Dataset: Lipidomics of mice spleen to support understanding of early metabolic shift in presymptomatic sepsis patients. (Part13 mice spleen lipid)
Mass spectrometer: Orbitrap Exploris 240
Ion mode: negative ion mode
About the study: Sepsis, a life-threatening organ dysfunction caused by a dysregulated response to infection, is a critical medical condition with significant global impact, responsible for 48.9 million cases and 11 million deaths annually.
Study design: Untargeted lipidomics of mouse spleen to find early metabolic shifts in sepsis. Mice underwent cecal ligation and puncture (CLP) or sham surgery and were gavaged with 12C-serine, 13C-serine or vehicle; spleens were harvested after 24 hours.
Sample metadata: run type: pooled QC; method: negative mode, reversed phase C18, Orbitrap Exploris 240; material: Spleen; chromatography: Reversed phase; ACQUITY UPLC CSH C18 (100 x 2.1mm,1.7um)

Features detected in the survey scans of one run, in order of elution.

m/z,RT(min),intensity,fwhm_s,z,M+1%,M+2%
1013.088,8.97,1.5e6,10,1,94,96
995.077,8.97,1.2e6,11,-,-,-
1131.133,8.97,1.1e6,9,1,98,96
920.457,8.97,5.2e5,10,1,55,22
1103.139,8.97,3.2e5,15,1,82,79
790.500,8.98,1.7e6,9,1,52,16
871.441,8.98,3.0e5,9,1,62,-
852.470,8.99,1.1e6,9,1,44,17
858.487,8.99,4.5e5,10,1,49,-
1041.077,8.99,2.7e5,7,-,-,-
854.591,9.00,1.9e6,10,1,51,16
780.471,9.01,2.6e5,10,-,-,-
788.581,9.02,9.2e5,16,-,-,-
970.203,9.03,2.4e6,8,1,80,70
775.596,9.03,2.0e6,10,1,53,14
996.083,9.03,1.2e6,13,-,-,-
966.190,9.03,3.3e5,8,-,-,-
945.182,9.04,2.8e6,9,1,62,49
1006.124,9.04,2.7e6,8,1,89,76
977.172,9.04,1.4e6,7,1,88,85
998.087,9.04,1.2e6,11,1,63,34
878.591,9.06,1.7e6,9,1,59,24
912.204,9.06,8.0e5,8,1,35,-
789.584,9.06,4.5e5,18,1,28,-
890.198,9.07,1.4e6,9,1,89,-
933.204,9.07,5.7e5,9,1,91,104
943.184,9.08,2.5e6,9,1,94,-
889.197,9.08,1.4e6,10,-,-,-
863.162,9.08,1.1e6,10,1,76,65
655.068,9.08,6.9e5,10,1,61,56
745.120,9.08,6.6e5,6,1,68,60
202.079,9.09,1.6e6,14,1,11,-
667.141,9.09,1.0e6,10,-,-,-
668.142,9.09,7.5e5,11,1,68,30
507.121,9.09,6.7e5,12,1,46,27
203.087,9.09,3.8e5,15,-,-,-
461.116,9.10,1.4e6,12,1,42,27
752.523,9.10,5.7e5,8,1,52,16
1101.250,9.10,3.2e5,9,1,104,105
1170.238,9.10,2.6e5,7,1,100,65
878.486,9.10,2.6e5,15,-,-,-
892.194,9.11,7.6e5,8,-,-,-
981.116,9.11,7.1e5,10,1,83,80
976.505,9.11,5.2e5,13,-,-,-
816.516,9.11,4.6e5,16,-,-,-
937.111,9.11,4.3e5,11,1,57,-
595.097,9.11,4.2e5,10,1,49,-
936.112,9.11,4.1e5,13,-,-,-
766.539,9.11,3.1e5,14,1,56,-
249.978,9.11,3.0e5,41,-,-,-
801.127,9.12,1.3e6,8,1,74,56
768.532,9.14,8.5e5,11,1,42,-
1071.167,9.15,1.3e6,12,1,100,94
892.178,9.15,5.5e5,5,-,-,-
935.112,9.15,4.4e5,14,-,-,-
795.550,9.15,3.8e5,12,-,-,-
927.490,9.15,2.8e5,12,-,-,-
235.926,9.15,2.7e5,132,-,-,-
1043.177,9.16,5.8e5,10,1,98,100
846.547,9.17,2.1e6,12,1,51,-
221.025,9.17,7.2e5,23,-,-,-
914.534,9.17,5.0e5,12,1,45,-
862.519,9.17,2.8e5,12,1,72,-
951.143,9.17,2.8e5,8,1,80,-
908.517,9.19,1.2e6,11,1,48,-
493.242,9.19,4.8e5,40,1,28,-
830.522,9.19,4.2e5,11,-,-,-
770.531,9.19,3.0e5,12,-,-,-
836.518,9.20,2.7e5,12,1,47,-
838.559,9.23,1.9e6,10,1,53,18
371.066,9.23,5.6e5,20,1,35,23
921.151,9.23,3.1e5,8,1,90,86
814.596,9.24,5.5e5,11,1,53,-
256.955,9.26,7.8e5,55,-,-,-
210.950,9.27,8.6e5,66,-,-,-
1038.122,9.27,3.5e5,8,-,-,-
1032.091,9.34,3.2e5,12,-,-,-
219.845,9.35,3.9e5,14,-,-,-
221.842,9.35,2.6e5,14,-,-,-
299.002,9.37,4.0e5,23,-,-,-
877.214,9.39,7.7e5,25,-,-,-
879.214,9.39,6.4e5,25,-,-,-
1199.120,9.40,3.2e5,11,1,95,109
698.513,9.42,1.1e6,10,1,37,11
940.549,9.45,4.0e5,16,1,50,-
1003.523,9.45,3.1e5,12,1,28,-
724.528,9.46,7.5e5,16,1,45,13
856.538,9.46,2.7e5,14,1,51,-
1025.202,9.47,5.2e5,12,-,-,-
872.563,9.48,1.8e6,14,1,44,16
794.547,9.48,5.8e5,15,-,-,-
821.565,9.48,3.0e5,12,1,54,-
1131.134,9.48,3.0e5,14,1,93,108
891.251,9.48,2.9e5,10,-,-,-
976.266,9.48,2.9e5,12,-,-,-
934.533,9.49,8.7e5,14,1,51,-
966.203,9.49,6.6e5,21,-,-,-
1046.170,9.49,2.7e5,12,1,65,-
796.547,9.49,2.7e5,13,1,33,-
1030.110,9.49,2.6e5,8,-,-,-
990.166,9.50,1.9e6,13,1,76,58
1002.520,9.50,4.7e5,14,-,-,-
1011.195,9.50,4.3e5,11,1,73,-
1004.218,9.50,2.6e5,12,-,-,-
933.214,9.51,9.4e5,13,1,78,96
655.068,9.51,8.0e5,8,1,61,-
1043.179,9.51,3.9e5,11,1,98,110
975.264,9.51,3.3e5,11,-,-,-
1005.219,9.51,3.3e5,10,1,67,50
994.163,9.51,3.1e5,5,-,-,-
1032.118,9.52,2.8e5,9,-,-,-
889.197,9.53,2.2e6,10,1,84,85
202.079,9.53,1.8e6,12,1,11,-
863.163,9.53,1.8e6,9,1,83,72
936.210,9.53,6.3e5,11,1,65,37
889.251,9.53,6.1e5,9,1,70,-
203.087,9.53,4.1e5,12,-,-,-
965.210,9.54,1.4e6,13,-,-,-
984.133,9.54,7.8e5,14,-,-,-
745.117,9.54,7.1e5,10,1,74,59
657.067,9.54,3.8e5,11,-,-,-
944.185,9.55,2.6e6,12,-,-,-
921.150,9.55,2.3e6,9,1,86,73
875.145,9.55,1.6e6,10,1,85,86
667.141,9.55,4.0e5,11,1,65,55
970.203,9.57,1.7e6,14,1,94,91
849.110,9.57,4.7e5,8,1,83,74
956.122,9.57,4.0e5,18,1,78,-
998.094,9.58,2.5e6,12,1,63,44
980.131,9.58,2.2e6,14,1,82,104
996.094,9.58,2.1e6,12,1,97,-
970.108,9.58,2.0e6,13,1,75,108
977.170,9.58,2.0e6,12,1,87,73
595.100,9.58,1.4e6,12,-,-,-
750.543,9.58,1.2e6,12,1,44,-
962.080,9.58,8.0e5,9,1,57,76
960.077,9.58,5.1e5,12,1,76,-
985.133,9.58,3.5e5,14,-,-,-
389.076,9.58,2.9e5,9,1,27,-
1022.089,9.59,2.7e5,10,-,-,-
579.070,9.59,2.6e5,16,1,54,40
981.226,9.60,1.4e6,11,1,93,90
802.127,9.60,1.3e6,12,-,-,-
774.544,9.60,6.1e5,11,1,53,-
597.099,9.60,5.6e5,13,1,45,19
1051.195,9.60,3.7e5,7,1,95,-
760.528,9.60,3.0e5,9,1,53,-
521.082,9.60,2.7e5,10,-,-,-
596.101,9.61,7.5e5,12,-,-,-
1072.110,9.61,5.6e5,8,1,75,49
1070.114,9.61,4.6e5,8,1,96,-
1017.202,9.61,4.4e5,9,1,96,-
801.126,9.62,1.5e6,13,-,-,-
1080.145,9.62,6.2e5,9,1,107,90
1019.200,9.64,5.3e5,10,1,69,-
1044.227,9.64,2.6e5,8,1,100,108
1095.219,9.65,7.5e5,10,1,89,86
788.544,9.66,2.2e6,11,1,47,-
766.539,9.66,1.6e6,10,1,45,14
572.481,9.69,1.4e6,8,1,35,32
661.369,9.69,3.3e5,8,1,37,59
599.500,9.70,8.2e5,8,1,41,13
671.398,9.70,3.7e5,9,1,44,32
681.427,9.71,2.6e5,10,1,50,-
650.498,9.72,9.0e5,7,1,39,9
1105.137,9.72,2.6e5,10,-,-,-
743.139,9.73,1.9e6,10,1,68,51
210.950,9.73,7.4e5,45,-,-,-
789.144,9.73,5.9e5,11,-,-,-
221.025,9.73,5.2e5,30,-,-,-
790.145,9.73,5.1e5,10,1,78,37
1247.103,9.73,3.8e5,10,1,104,103
859.529,9.73,3.6e5,10,1,41,-
1132.135,9.73,3.0e5,11,1,96,-
1013.089,9.74,1.8e6,8,1,92,91
995.075,9.74,8.0e5,12,-,-,-
507.121,9.74,5.9e5,11,1,47,30
493.242,9.74,4.0e5,43,-,-,-
463.113,9.74,3.8e5,10,-,-,-
297.047,9.75,9.2e5,24,-,-,-
877.214,9.75,8.3e5,11,1,86,74
997.076,9.75,7.7e5,12,-,-,-
984.549,9.75,5.4e5,12,1,54,-
445.085,9.75,4.6e5,13,1,35,25
593.122,9.76,1.4e6,10,1,51,30
858.526,9.76,6.3e5,10,-,-,-
461.116,9.77,1.4e6,11,1,43,-
922.578,9.77,9.3e5,12,1,52,17
967.181,9.77,6.5e5,12,1,82,75
1050.150,9.77,5.0e5,12,1,90,83
920.497,9.77,4.1e5,10,-,-,-
844.563,9.77,3.8e5,11,1,42,-
1131.133,9.77,3.2e5,12,-,-,-
1052.536,9.77,2.9e5,11,1,60,-
990.565,9.77,2.8e5,10,1,47,-
879.126,9.80,2.8e5,11,-,-,-
1040.121,9.82,1.0e6,16,-,-,-
898.578,9.82,3.0e5,14,-,-,-
992.074,9.83,7.7e5,10,1,82,73
1042.123,9.83,6.8e5,21,1,52,-
